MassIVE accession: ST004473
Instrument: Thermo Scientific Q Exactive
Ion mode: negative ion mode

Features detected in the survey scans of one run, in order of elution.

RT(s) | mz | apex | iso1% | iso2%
610 | 103.004 | 3.8e4 | - | -
610 | 146.046 | 3.8e4 | - | -
612 | 174.104 | 4.2e5 | 8 | -
612 | 132.982 | 3.9e5 | - | -
612 | 254.171 | 2.4e5 | - | -
612 | 199.098 | 2.4e5 | - | -
612 | 297.157 | 2.0e5 | - | -
612 | 132.030 | 1.1e5 | - | -
612 | 129.019 | 1.1e5 | - | -
612 | 159.015 | 8.6e4 | - | -
612 | 144.975 | 8.2e4 | - | -
612 | 156.121 | 8.0e4 | - | -
612 | 361.156 | 7.6e4 | - | -
612 | 320.142 | 4.7e4 | - | -
612 | 112.104 | 3.8e4 | - | -
613 | 90.971 | 4.0e5 | - | -
613 | 201.113 | 1.2e5 | - | -
613 | 176.093 | 7.6e4 | - | -
613 | 130.051 | 3.8e4 | - | -
615 | 237.091 | 2.9e5 | - | -
615 | 221.951 | 2.9e5 | - | -
615 | 221.067 | 2.3e5 | - | -
615 | 116.035 | 1.8e5 | - | -
615 | 105.019 | 1.5e5 | - | -
615 | 173.057 | 1.0e5 | - | -
615 | 261.944 | 9.1e4 | - | -
615 | 182.057 | 9.0e4 | - | -
615 | 94.030 | 7.7e4 | - | -
615 | 259.057 | 7.7e4 | - | -
615 | 108.029 | 7.1e4 | - | -
615 | 218.043 | 6.1e4 | - | -
615 | 112.040 | 5.3e4 | - | -
615 | 109.029 | 5.2e4 | - | -
615 | 112.937 | 5.0e4 | - | -
615 | 182.009 | 4.9e4 | - | -
615 | 139.043 | 4.8e4 | - | -
615 | 241.108 | 4.4e4 | - | -
615 | 281.039 | 4.1e4 | - | -
616 | 171.066 | 3.0e5 | - | -
616 | 117.929 | 1.9e5 | - | -
616 | 127.077 | 1.8e5 | - | -
616 | 99.926 | 1.3e5 | - | -
616 | 108.022 | 1.2e5 | - | -
616 | 72.993 | 1.1e5 | - | -
616 | 224.056 | 9.4e4 | - | -
616 | 343.072 | 9.3e4 | - | -
616 | 236.953 | 8.8e4 | - | -
616 | 114.934 | 8.7e4 | - | -
616 | 171.041 | 8.4e4 | - | -
616 | 192.061 | 7.0e4 | - | -
616 | 157.050 | 6.2e4 | - | -
616 | 272.883 | 6.1e4 | - | -
616 | 215.093 | 5.5e4 | - | -
616 | 217.108 | 5.3e4 | - | -
616 | 315.114 | 5.2e4 | - | -
616 | 213.077 | 5.1e4 | - | -
616 | 285.134 | 4.7e4 | - | -
616 | 152.072 | 4.7e4 | - | -
616 | 118.927 | 4.6e4 | - | -
617 | 348.140 | 3.1e5 | 10 | -
617 | 173.082 | 2.2e5 | - | -
617 | 160.089 | 1.3e5 | - | -
617 | 142.996 | 7.8e4 | - | -
617 | 283.141 | 6.1e4 | - | -
617 | 240.155 | 5.2e4 | - | -
617 | 287.065 | 5.1e4 | - | -
617 | 189.077 | 4.6e4 | - | -
617 | 115.921 | 4.4e4 | - | -
617 | 221.093 | 4.0e4 | - | -
619 | 136.892 | 3.1e5 | - | -
619 | 135.895 | 1.1e5 | - | -
619 | 132.900 | 5.3e4 | - | -
619 | 81.046 | 4.1e4 | - | -
622 | 204.913 | 4.5e4 | - | -
623 | 235.072 | 1.7e5 | - | -
623 | 122.072 | 7.4e4 | - | -
623 | 166.062 | 5.4e4 | - | -
623 | 107.036 | 4.3e4 | - | -
623 | 432.084 | 4.2e4 | - | -
625 | 87.045 | 2.8e5 | - | -
625 | 313.120 | 2.6e5 | 17 | -
626 | 145.014 | 2.8e5 | - | -
627 | 251.097 | 4.8e4 | - | -
627 | 279.992 | 4.6e4 | - | -
629 | 240.022 | 1.1e5 | - | -
629 | 327.063 | 4.8e4 | - | -
629 | 249.981 | 3.7e4 | - | -
630 | 281.108 | 1.9e5 | 18 | -
630 | 107.050 | 1.6e5 | - | -
630 | 134.061 | 1.4e5 | - | -
630 | 216.043 | 7.5e4 | - | -
630 | 162.056 | 7.2e4 | - | -
630 | 95.010 | 6.5e4 | - | -
630 | 417.060 | 6.4e4 | - | -
630 | 210.932 | 3.9e4 | - | -
632 | 238.025 | 3.5e5 | - | -
632 | 586.178 | 3.4e5 | 34 | -
632 | 181.064 | 3.1e5 | 11 | -
632 | 112.052 | 3.0e5 | - | -
632 | 399.096 | 1.9e5 | 23 | -
